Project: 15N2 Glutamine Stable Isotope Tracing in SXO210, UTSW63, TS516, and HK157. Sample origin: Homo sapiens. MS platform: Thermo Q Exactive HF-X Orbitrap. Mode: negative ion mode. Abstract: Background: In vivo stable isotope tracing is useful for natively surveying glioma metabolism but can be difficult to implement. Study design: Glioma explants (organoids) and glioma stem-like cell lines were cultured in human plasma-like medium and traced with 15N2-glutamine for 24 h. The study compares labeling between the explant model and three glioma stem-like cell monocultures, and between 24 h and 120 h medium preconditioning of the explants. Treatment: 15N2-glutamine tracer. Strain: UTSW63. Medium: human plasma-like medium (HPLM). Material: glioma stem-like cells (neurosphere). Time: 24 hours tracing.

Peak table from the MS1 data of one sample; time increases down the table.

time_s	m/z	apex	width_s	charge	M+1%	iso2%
440	132.946	1.0e5	24	-	-	-
440	105.019	7.9e4	20	-	-	-
440	307.084	7.3e4	18	-	-	-
440	255.016	4.9e4	32	-	-	-
440	171.031	3.6e4	15	-	-	-
440	367.033	3.5e4	28	-	-	-
440	198.975	3.4e4	26	-	-	-
440	224.013	3.3e4	8	-	-	-
441	94.925	4.4e5	5	-	-	-
441	187.097	3.7e5	8	1	12	-
441	118.969	2.2e5	29	-	-	-
441	135.921	4.3e4	41	-	-	-
441	217.088	4.0e4	25	-	-	-
441	180.059	3.8e4	24	-	-	-
441	213.186	3.8e4	85	-	-	-
441	336.887	3.7e4	41	-	-	-
441	192.958	3.2e4	23	-	-	-
442	222.936	6.8e4	26	-	-	-
442	202.019	4.3e4	7	-	-	-
443	71.014	2.0e5	17	-	-	-
443	161.045	1.1e5	31	-	-	-
443	141.048	8.7e4	12	-	-	-
443	141.020	8.3e4	28	-	-	-
443	85.029	8.0e4	56	-	-	-
443	176.983	4.6e4	33	-	-	-
444	179.056	4.3e5	37	-	-	-
444	215.090	1.2e5	20	-	-	-
444	140.986	8.8e4	15	-	-	-
444	155.037	5.5e4	41	-	-	-
444	101.079	4.0e4	35	-	-	-
444	115.003	3.8e4	14	-	-	-
446	181.036	6.7e4	7	-	-	-
446	188.009	6.0e4	9	-	-	-
446	147.030	4.0e4	9	-	-	-
446	203.023	4.0e4	20	-	-	-
446	211.965	3.8e4	9	-	-	-
447	152.995	1.1e5	7	-	-	-
447	257.036	9.7e4	9	-	-	-
447	287.052	9.3e4	8	-	-	-
447	192.988	8.5e4	9	-	-	-
447	323.079	6.2e4	5	-	-	-
447	228.965	4.4e4	10	-	-	-
447	95.014	3.8e4	25	-	-	-
448	253.009	7.2e4	8	-	-	-
448	116.928	7.1e4	15	-	-	-
448	170.010	6.3e4	10	-	-	-
448	131.046	5.6e4	12	-	-	-
448	96.960	5.6e4	7	-	-	-
448	169.029	5.2e4	30	-	-	-
448	239.003	3.7e4	6	-	-	-
449	212.065	4.8e5	10	-	-	-
449	292.072	3.0e5	10	-	-	-
449	294.069	1.3e5	10	-	-	-
449	256.095	1.3e5	9	-	-	-
449	140.985	9.3e4	17	-	-	-
449	318.095	7.6e4	9	-	-	-
449	360.011	7.2e4	8	-	-	-
449	138.019	5.2e4	82	-	-	-
449	321.069	5.0e4	7	-	-	-
449	147.996	4.5e4	10	-	-	-
449	168.043	4.5e4	6	-	-	-
449	306.047	4.3e4	5	-	-	-
449	247.976	4.3e4	9	-	-	-
449	101.042	4.1e4	49	-	-	-
449	218.010	4.0e4	8	-	-	-
449	132.030	4.0e4	9	-	-	-
449	270.024	3.9e4	11	-	-	-
449	230.032	3.7e4	39	-	-	-
450	245.043	5.0e5	7	-	-	-
450	387.165	3.9e5	7	-	-	-
450	299.087	3.8e5	7	-	-	-
450	152.044	3.4e5	10	-	-	-
450	203.994	3.3e5	10	-	-	-
450	361.007	3.2e5	10	-	-	-
450	215.039	3.2e5	10	-	-	-
450	310.125	2.8e5	7	-	-	-
450	167.060	1.7e5	7	-	-	-
450	366.108	1.6e5	13	-	-	-
450	341.072	1.5e5	8	-	-	-
450	143.035	1.2e5	37	-	-	-
450	197.022	1.1e5	9	-	-	-
450	78.959	1.1e5	10	-	-	-
450	357.046	1.1e5	6	-	-	-
450	166.039	8.9e4	7	-	-	-
450	167.009	7.4e4	14	-	-	-
450	137.986	6.4e4	9	-	-	-
450	324.057	6.1e4	5	-	-	-
450	436.165	6.0e4	6	-	-	-
450	319.091	5.7e4	8	-	-	-
450	225.976	5.7e4	13	-	-	-
450	305.095	5.2e4	7	-	-	-
450	343.069	4.9e4	6	-	-	-
450	130.089	4.8e4	7	-	-	-
450	160.010	4.4e4	25	-	-	-
450	341.149	3.4e4	5	-	-	-
451	367.105	5.3e5	14	1	13	-
451	168.018	2.8e5	8	-	-	-
451	228.039	1.7e5	10	-	-	-
451	145.999	1.6e5	10	-	-	-
451	205.991	1.2e5	9	-	-	-
